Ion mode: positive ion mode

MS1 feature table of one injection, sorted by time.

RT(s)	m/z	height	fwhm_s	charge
870	110.025	1.6e1	3	-
870	620.553	1.2e1	5	-
871	606.560	1.6e1	4	-
871	223.986	2.5e1	4	-
872	505.230	5.6e1	6	-
872	466.249	3.1e1	3	-
872	541.491	7.1e0	3	-
872	140.999	4.3e1	4	-
872	518.446	1.3e1	4	-
872	670.590	8.2e0	7	-
873	578.520	2.4e1	3	-
873	165.990	1.8e1	4	-
873	608.579	1.2e1	4	-
873	635.589	8.1e0	3	-
873	270.090	2.7e1	3	-
873	114.015	8.2e0	6	-
874	141.984	4.7e1	6	-
874	241.881	2.0e1	8	-
874	506.436	1.7e1	8	-
874	648.599	1.7e1	11	-
874	313.896	1.3e1	5	-
874	158.962	1.1e1	4	-
874	391.256	1.0e1	6	-
874	539.500	9.1e0	4	-
874	580.536	2.4e1	3	-
875	182.964	3.9e1	6	-
875	508.461	1.5e1	4	-
875	291.601	9.1e0	3	-
875	539.167	4.1e1	7	1
875	256.915	1.2e1	3	-
876	632.565	1.4e1	4	-
876	530.449	9.7e0	4	-
876	625.604	8.1e0	5	-
876	101.514	1.3e1	15	-
876	286.905	1.1e1	4	-
876	114.020	1.0e1	11	-
877	620.560	1.6e1	4	-
877	256.256	5.1e1	4	-
877	140.996	4.4e1	11	-
877	518.432	1.4e1	6	-
878	284.906	3.2e1	6	-
878	579.530	1.2e1	6	-
878	544.456	1.0e1	4	-
878	609.560	9.1e0	3	-
878	684.611	8.1e0	5	-
878	165.992	2.0e1	7	-
878	110.023	1.7e1	6	-
878	641.076	1.1e1	10	-
878	125.979	9.1e0	4	-
878	927.139	7.1e0	4	-
879	270.090	3.7e1	4	2
879	633.557	1.2e1	5	-
879	610.590	9.3e0	5	-
879	678.631	8.1e0	2	-
879	716.661	6.1e0	3	-
879	580.525	1.7e1	5	-
879	595.561	1.1e1	5	-
879	498.461	1.1e1	4	-
880	141.961	1.8e1	4	-
880	614.527	7.5e0	3	-
880	101.073	2.7e1	5	-
880	527.206	1.1e1	5	-
880	591.539	1.0e1	5	-
881	539.164	5.6e1	11	-
881	142.996	2.2e1	5	-
881	594.560	2.2e1	4	-
881	114.018	1.1e1	4	-
881	125.974	7.2e0	4	-
881	145.957	3.7e1	12	-
881	541.164	3.6e1	4	-
881	494.435	2.0e1	5	-
881	466.407	1.6e1	9	-
881	101.010	8.1e0	3	-
881	523.479	7.5e0	4	-
882	182.963	3.6e1	8	-
882	779.486	1.1e1	7	-
882	625.598	8.1e0	4	-
882	270.088	5.4e1	11	-
882	141.986	5.1e1	6	-
882	449.240	2.2e1	9	-
882	521.456	1.1e1	4	-
882	542.146	1.1e1	5	-
883	554.529	2.1e1	5	-
883	622.590	2.0e1	6	-
883	618.548	1.4e1	9	-
883	690.629	1.2e1	4	-
883	453.764	1.2e1	4	-
883	291.610	8.1e0	3	-
883	653.625	7.1e0	4	-
883	311.248	5.2e1	21	-
883	113.023	3.2e1	3	-
883	241.881	2.1e1	4	-
883	579.537	1.6e1	5	-
883	715.131	1.3e1	4	-
884	620.566	1.6e1	4	-
884	144.985	1.5e1	4	-
884	676.619	1.4e1	3	-
884	647.556	1.3e1	5	-
884	538.502	2.9e1	8	-
884	524.484	1.9e1	6	-
884	645.556	7.1e0	3	-
884	691.618	7.1e0	3	-
885	580.541	2.2e1	9	-
885	546.466	1.5e1	3	-
885	100.961	9.1e0	10	-
885	149.021	8.1e0	4	-
885	117.966	1.0e1	11	-
885	685.085	9.3e0	6	-
885	682.092	7.1e0	4	-
886	562.504	2.6e1	7	-
886	632.567	1.9e1	5	-
886	223.983	1.9e1	5	-
886	604.544	1.9e1	4	-
886	687.086	1.1e1	11	-
886	110.020	1.1e1	7	-
886	272.090	6.1e0	5	-
886	539.156	4.8e1	10	-
886	616.537	1.8e1	5	-
886	630.565	1.4e1	4	-
886	542.431	9.1e0	4	-
886	113.520	7.1e0	5	-
887	592.551	2.1e1	14	-
887	572.488	1.4e1	4	-
887	467.250	2.9e1	4	-
887	550.500	2.1e1	6	-
887	610.571	1.8e1	6	-
887	483.249	1.6e1	5	-
887	581.528	1.2e1	4	-
888	510.471	2.8e1	5	-
888	498.464	1.9e1	6	-
888	165.994	1.4e1	2	-
888	607.157	7.0e0	3	-
888	482.454	2.3e1	3	-
888	618.557	1.9e1	4	-
888	537.491	1.1e1	7	-
888	607.551	1.1e1	5	-
889	522.466	2.5e1	7	-
889	576.508	2.4e1	6	-
889	568.544	2.2e1	3	-
889	676.624	1.5e1	6	-
889	413.256	1.4e1	4	-
889	558.470	1.3e1	5	-
889	530.441	1.3e1	10	-
889	290.604	1.1e1	4	-
889	927.221	1.0e1	3	-
889	480.429	2.6e1	8	-
889	562.496	2.5e1	4	-
889	636.600	2.0e1	9	-
890	538.490	2.1e1	3	-
890	686.589	1.0e1	4	-
890	113.520	7.1e0	5	-
890	634.583	3.4e1	14	-
890	506.455	2.6e1	3	-
890	283.267	8.7e0	5	-
890	481.425	8.7e0	8	-
890	468.253	7.1e0	6	-
891	608.578	2.6e1	16	-
891	594.561	2.5e1	8	-
891	526.505	2.0e1	6	-
891	593.558	1.2e1	7	-
891	183.967	1.1e1	5	-
891	186.978	5.2e1	6	-
891	284.906	3.6e1	3	-
891	145.961	3.0e1	7	-
891	482.445	2.0e1	3	-
891	630.568	1.5e1	4	-
891	640.567	1.5e1	4	-
891	530.425	1.2e1	3	-
891	542.516	1.1e1	7	-
891	692.658	1.0e1	5	-
892	496.458	2.8e1	3	-
892	602.530	1.6e1	5	-
892	302.965	2.0e1	5	-
892	632.577	1.8e1	4	-
892	114.022	1.2e1	4	-
893	282.267	3.3e1	5	-
893	524.489	2.8e1	3	-
893	644.550	1.6e1	4	-
893	245.877	3.9e1	9	-
893	536.486	3.0e1	6	-
893	610.582	1.8e1	6	-
893	609.582	1.4e1	6	-
894	622.594	3.6e1	3	-
894	532.459	2.8e1	7	-
894	568.545	2.2e1	4	-
894	646.586	2.1e1	5	-
894	466.420	1.7e1	5	-
894	639.106	1.6e1	3	-
894	513.491	9.0e0	6	-
894	154.969	8.1e0	4	-
894	703.653	6.1e0	5	-
894	496.449	3.4e1	4	-
894	560.483	2.3e1	4	-
894	484.463	1.6e1	3	-
894	661.590	1.2e1	6	-
895	182.964	4.2e1	4	-
895	590.518	2.5e1	6	-
895	534.473	2.5e1	3	-
895	672.586	1.3e1	3	-
895	563.507	1.2e1	4	-
